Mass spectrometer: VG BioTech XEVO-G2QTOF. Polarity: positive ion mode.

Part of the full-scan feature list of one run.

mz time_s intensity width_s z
449.223 451 3.3e2 1 -
139.987 453 4.1e2 3 -
139.990 455 3.2e2 1 -
184.985 455 4.8e2 7 -
163.039 455 3.1e2 1 -
90.506 455 5.0e2 3 -
158.960 456 6.1e2 4 -
186.958 457 3.1e2 1 -
139.986 457 5.3e2 1 -
251.202 457 3.5e2 1 -
90.507 458 3.4e2 1 -
111.521 459 4.8e2 2 -
158.956 459 3.5e2 1 -
158.964 459 5.2e2 1 -
110.019 460 3.5e2 1 -
184.982 461 3.5e2 2 -
326.083 461 3.0e2 1 -
90.505 461 3.3e2 3 -
494.189 461 3.3e2 1 -
304.570 462 7.5e2 1 -
326.088 462 7.0e2 1 -
494.178 462 5.2e2 1 -
1021.439 462 4.1e2 1 -
158.961 462 5.2e2 4 -
1038.397 462 4.0e2 1 -
345.603 462 3.8e2 1 -
550.155 462 5.2e2 2 1
184.985 462 5.0e2 2 -
326.587 463 5.1e2 3 -
324.085 463 4.3e2 1 -
1038.418 463 3.3e2 1 -
553.223 463 3.1e2 1 -
550.143 463 3.1e2 1 -
1039.416 463 3.4e2 1 -
308.617 463 3.4e2 1 -
327.085 463 3.0e2 1 -
111.521 463 3.4e2 1 -
494.188 463 7.8e2 2 -
316.100 463 7.2e2 3 2
1038.408 463 3.2e2 1 -
308.612 463 3.0e2 1 -
305.072 464 3.6e2 1 -
305.080 464 4.3e2 2 -
552.223 464 7.9e2 3 1
1059.318 464 3.1e2 1 -
184.984 464 5.4e2 1 -
305.569 464 5.4e2 2 -
184.988 464 3.3e2 2 -
325.587 464 8.4e2 3 -
1023.387 465 4.2e2 1 -
316.103 465 4.9e2 1 -
326.589 465 3.6e2 1 -
529.229 465 3.3e2 1 -
158.960 465 5.5e2 3 -
112.517 465 3.3e2 1 -
345.602 465 3.1e2 1 -
549.162 465 5.9e2 1 -
90.507 465 4.3e2 1 -
316.099 466 3.9e2 2 2
304.577 466 5.5e2 1 -
184.989 466 3.7e2 1 -
139.988 466 4.0e2 3 -
251.203 466 3.0e2 1 -
139.988 467 3.7e2 1 -
158.963 467 4.7e2 2 -
184.990 468 3.2e2 3 -
512.209 468 7.0e2 2 -
184.985 469 5.2e2 3 -
110.019 470 5.2e2 1 -
184.984 470 5.3e2 3 -
139.984 470 4.0e2 1 -
512.202 471 3.1e2 1 -
139.987 471 4.1e2 3 -
111.521 472 4.0e2 2 -
184.990 472 3.3e2 1 -
90.502 473 3.5e2 1 -
511.210 473 3.6e2 1 -
158.961 473 6.0e2 6 -
90.503 473 3.2e2 1 -
139.989 474 4.7e2 2 -
158.958 474 4.6e2 1 -
111.523 475 3.2e2 1 -
90.505 475 3.0e2 1 -
184.985 475 4.9e2 2 -
90.508 475 4.4e2 1 -
184.985 476 5.8e2 2 -
158.960 476 6.0e2 7 -
113.017 476 3.1e2 3 -
139.988 477 5.0e2 2 -
141.980 477 3.4e2 1 -
111.521 477 4.0e2 3 -
90.507 478 3.7e2 3 -
139.985 478 3.0e2 1 -
281.245 478 4.0e2 1 -
139.988 479 3.6e2 2 -
111.521 479 3.4e2 3 -
158.963 480 4.2e2 2 -
90.504 480 3.9e2 2 -
186.979 480 3.0e2 1 -
281.244 480 3.0e2 1 -
111.518 481 3.8e2 1 -
90.502 482 3.1e2 3 -
113.016 482 3.0e2 1 -
111.521 482 4.3e2 3 -
139.991 483 3.5e2 3 -
90.506 483 5.1e2 0 -
158.963 483 4.7e2 2 -
186.977 486 3.0e2 1 -
184.987 486 3.9e2 1 -
184.985 487 5.8e2 8 -
139.986 487 4.9e2 3 -
158.959 487 4.9e2 2 -
281.248 487 3.3e2 1 -
113.016 487 3.5e2 0 -
90.504 489 4.3e2 1 -
184.986 490 5.8e2 7 -
281.248 492 4.2e2 1 -
90.502 492 3.2e2 1 -
139.987 493 4.5e2 5 -
90.506 493 5.3e2 4 -
158.961 494 4.7e2 7 -
184.983 495 4.4e2 1 -
112.518 496 3.6e2 1 -
110.019 497 3.4e2 4 -
281.247 497 4.2e2 1 1
199.168 498 3.1e2 0 -
281.244 498 3.1e2 1 -
111.521 499 5.6e2 3 -
139.983 499 3.2e2 2 -
110.020 500 3.3e2 2 -
139.988 501 4.6e2 5 -
112.520 501 3.6e2 1 -
90.506 502 6.3e2 1 -
139.983 502 3.7e2 1 -
141.982 502 3.7e2 1 -
163.037 502 3.0e2 1 -
279.230 504 3.8e2 1 -
158.958 504 3.3e2 1 -
90.506 505 5.6e2 3 -
158.962 507 3.8e2 2 -
113.017 507 4.0e2 3 -
279.234 507 3.2e2 1 -
139.992 508 3.2e2 1 -
279.230 509 3.6e2 3 -
158.961 509 3.4e2 2 -
139.988 510 5.2e2 1 -
90.504 510 4.3e2 1 -
112.518 510 3.7e2 1 -
297.243 511 4.0e2 3 -
184.986 512 6.9e2 3 -
90.505 512 4.6e2 1 -
90.506 514 3.9e2 2 -
111.520 515 5.1e2 2 -
158.962 515 3.8e2 4 -
139.988 516 4.8e2 4 -
184.987 516 4.6e2 1 -
297.244 516 3.0e2 2 -
186.981 517 3.3e2 2 -
139.986 518 5.5e2 1 -
90.506 518 4.4e2 3 -
113.018 518 4.5e2 1 -
184.985 518 6.6e2 7 -
158.960 518 3.6e2 3 -
293.210 519 3.1e2 1 -
186.982 519 4.1e2 1 -
139.988 519 4.0e2 1 -
147.932 519 3.1e2 1 -
184.982 520 7.2e2 2 -
139.987 521 5.5e2 5 -
281.246 521 3.1e2 1 -
111.520 522 5.0e2 5 -
186.984 522 3.8e2 1 -
279.234 522 3.2e2 3 -
90.506 523 5.3e2 4 -
186.980 523 3.1e2 2 -
91.502 523 3.0e2 2 -
111.522 524 4.2e2 2 -
279.233 524 3.7e2 3 -
110.018 524 3.1e2 1 -
297.240 525 3.4e2 1 -
112.519 525 3.0e2 1 -
158.961 526 3.8e2 8 -
279.227 526 3.2e2 1 -
158.964 527 3.5e2 1 -
113.016 527 3.1e2 5 -
90.503 527 3.8e2 1 -
184.979 528 3.2e2 1 -
156.990 528 3.0e2 1 -
112.519 529 3.5e2 3 -
110.017 529 3.5e2 1 -
279.231 529 4.1e2 3 -
223.987 531 3.0e2 2 -
186.980 532 3.4e2 2 -
279.232 533 3.4e2 3 -
158.962 535 3.4e2 1 -
139.986 536 5.1e2 2 -
90.506 536 4.8e2 2 -
279.232 536 4.0e2 0 -
277.216 536 4.6e2 2 -
139.987 537 6.1e2 25 -
158.960 537 3.6e2 5 -
186.979 537 3.4e2 1 -
277.213 537 3.0e2 1 -
112.517 537 3.1e2 2 -
279.229 539 3.1e2 2 1
110.021 539 3.1e2 1 -
113.016 540 3.8e2 2 -
279.231 540 3.8e2 0 -
112.518 541 3.4e2 7 -
158.961 541 3.2e2 1 -
281.249 542 3.3e2 3 -
141.982 544 3.1e2 1 -
478.298 545 4.8e2 1 -
158.959 546 4.1e2 1 -
520.330 546 3.8e2 1 -
284.331 546 3.2e2 1 -
163.041 546 3.2e2 1 -
284.334 546 4.0e2 3 -
478.291 546 6.6e2 2 -
90.504 546 5.7e2 1 -
113.016 547 4.3e2 1 -
90.506 547 5.7e2 5 -
521.339 548 4.9e2 2 -
158.960 548 3.8e2 1 -
521.337 549 3.6e2 1 -
139.984 549 3.7e2 1 -
90.506 550 5.7e2 1 -
131.533 550 3.1e2 1 -
520.349 550 3.8e2 1 -
91.503 551 3.4e2 3 -
279.232 552 3.0e2 3 -
110.019 552 4.0e2 1 -
139.991 552 3.5e2 1 -
112.517 552 3.8e2 2 -
186.980 552 3.5e2 1 1
139.988 553 6.6e2 1 -
90.502 553 3.6e2 2 -
186.981 554 4.0e2 1 -
184.985 555 8.2e2 4 -
478.276 556 3.0e2 1 -
478.302 556 4.4e2 2 -
90.506 556 8.4e2 1 -
112.518 557 3.4e2 5 -
140.996 557 3.5e2 2 -
478.292 557 7.6e2 2 1
520.352 558 5.4e2 1 -
113.014 558 3.3e2 1 -
158.959 558 3.4e2 1 -
186.980 559 3.8e2 2 -
90.503 559 4.2e2 1 -
111.521 560 6.6e2 3 -
478.283 560 3.2e2 0 -
326.379 560 3.0e2 2 -
186.979 560 3.3e2 1 -
113.016 560 3.6e2 2 -
279.227 561 3.2e2 1 -
520.336 561 5.9e2 2 -
255.234 563 3.4e2 2 -
186.978 563 3.4e2 1 -
139.989 564 4.7e2 1 -
110.019 565 3.1e2 1 -
113.019 565 3.6e2 2 -
141.984 566 3.2e2 2 -
139.987 567 5.5e2 4 -
91.502 567 3.0e2 1 -
141.984 567 3.3e2 1 -
111.517 568 3.5e2 1 -
111.524 568 4.1e2 1 -
140.996 569 3.5e2 2 -
90.508 569 4.9e2 2 -
112.518 570 4.1e2 1 -
184.990 570 5.6e2 1 -
139.986 571 4.8e2 2 -
113.016 571 4.1e2 1 -
141.984 571 3.6e2 0 -
139.990 571 5.1e2 2 -
255.232 572 4.5e2 1 -
186.981 574 3.8e2 3 -
90.505 574 7.8e2 1 -
354.407 575 3.7e2 1 -
186.974 575 3.0e2 1 -
112.516 576 3.1e2 1 -
111.521 576 7.3e2 10 -
354.414 576 4.6e2 1 -
91.501 576 3.5e2 1 -
90.502 576 3.4e2 2 -
279.230 577 3.6e2 1 -
354.417 577 3.6e2 1 -
113.015 577 3.4e2 1 -
354.404 577 3.7e2 1 -
112.518 578 3.4e2 2 -
354.409 578 3.9e2 2 -
186.981 578 4.8e2 4 -
255.236 579 3.5e2 1 -
255.230 580 3.7e2 1 -
163.038 581 3.0e2 1 -
90.501 582 3.6e2 3 -
186.982 582 3.1e2 2 -
130.048 582 3.3e2 2 -
184.987 583 6.7e2 1 -
91.504 583 3.0e2 3 1
90.508 584 6.2e2 1 -
255.233 584 4.2e2 5 -
184.984 584 7.2e2 1 -
184.991 584 4.2e2 1 -
130.049 585 3.0e2 1 -
90.510 585 3.2e2 2 -
141.983 586 4.0e2 1 -
113.016 586 4.5e2 1 -
454.282 587 3.8e2 1 -
454.296 588 5.5e2 1 1
255.236 588 3.3e2 1 -
279.232 588 4.2e2 1 -
90.507 588 6.9e2 1 -
454.303 588 3.6e2 1 -
113.019 589 5.2e2 1 -
454.288 589 4.6e2 2 -
186.981 589 3.9e2 4 -
255.231 589 5.0e2 2 -
281.248 589 3.2e2 1 -
140.995 589 3.4e2 1 -
91.503 590 3.1e2 1 -
279.234 590 3.3e2 1 -
497.340 590 4.0e2 1 -
255.234 590 3.5e2 2 -
255.227 591 3.3e2 1 -
496.320 591 4.9e2 1 -
113.014 591 3.3e2 1 -
186.980 591 3.8e2 2 -
113.015 592 4.8e2 1 -
113.017 593 3.4e2 2 -
255.229 594 3.0e2 4 -
141.982 594 3.7e2 2 -
279.232 594 3.4e2 1 -
113.019 595 3.7e2 1 -
279.237 595 3.5e2 0 -
140.994 596 3.2e2 2 -
186.980 596 4.0e2 2 -
163.042 596 3.1e2 1 -
111.521 596 7.3e2 3 -
113.016 597 5.0e2 5 -
186.978 598 3.8e2 1 -
142.123 598 3.2e2 1 -
279.231 598 3.8e2 2 1
112.518 598 4.0e2 5 1
141.983 598 3.4e2 2 -
139.988 599 7.6e2 3 -
90.503 601 3.6e2 1 -
186.981 601 5.5e2 3 -
139.990 602 7.9e2 1 -
140.995 602 3.2e2 2 -
141.982 602 3.0e2 2 -
186.979 603 4.8e2 1 -
149.027 603 6.6e2 1 -
223.989 603 3.5e2 0 -
90.503 603 6.1e2 1 -
184.978 603 3.8e2 1 -
142.124 604 3.2e2 1 -
163.041 604 3.0e2 1 -
141.985 604 3.6e2 1 -
279.161 605 5.2e2 2 -
283.263 605 3.9e2 2 -
186.983 605 5.6e2 1 -
90.506 605 8.7e2 6 -
163.038 605 3.6e2 1 -
131.532 605 3.2e2 2 -
139.988 606 8.3e2 9 -
283.257 606 3.4e2 1 -
283.266 606 3.9e2 1 -
113.017 606 4.9e2 3 -
140.995 606 3.1e2 3 -
163.036 606 3.0e2 1 -
91.504 606 3.6e2 1 -
186.984 607 4.3e2 1 -
223.984 607 3.8e2 2 -
110.020 607 3.0e2 1 -
186.981 607 4.9e2 3 -
142.123 607 3.2e2 2 -
142.122 608 3.6e2 1 -
283.265 608 3.9e2 1 -
163.037 608 3.0e2 1 -
223.991 609 3.3e2 2 -
163.041 610 3.9e2 1 -
283.260 610 5.0e2 2 -
113.020 610 3.2e2 1 -
149.025 611 3.3e2 1 -
283.255 611 3.0e2 1 -
163.039 613 3.5e2 4 -
283.263 613 7.1e2 2 -
223.990 613 3.6e2 1 -
141.983 613 3.6e2 4 -
90.505 613 7.4e2 4 -
186.981 614 4.2e2 2 -
283.262 614 7.3e2 1 -
186.984 614 4.3e2 1 -
91.505 614 3.7e2 1 -
283.275 615 3.1e2 1 -
186.982 615 3.6e2 1 -
131.533 615 3.2e2 1 -
223.984 616 3.8e2 1 -
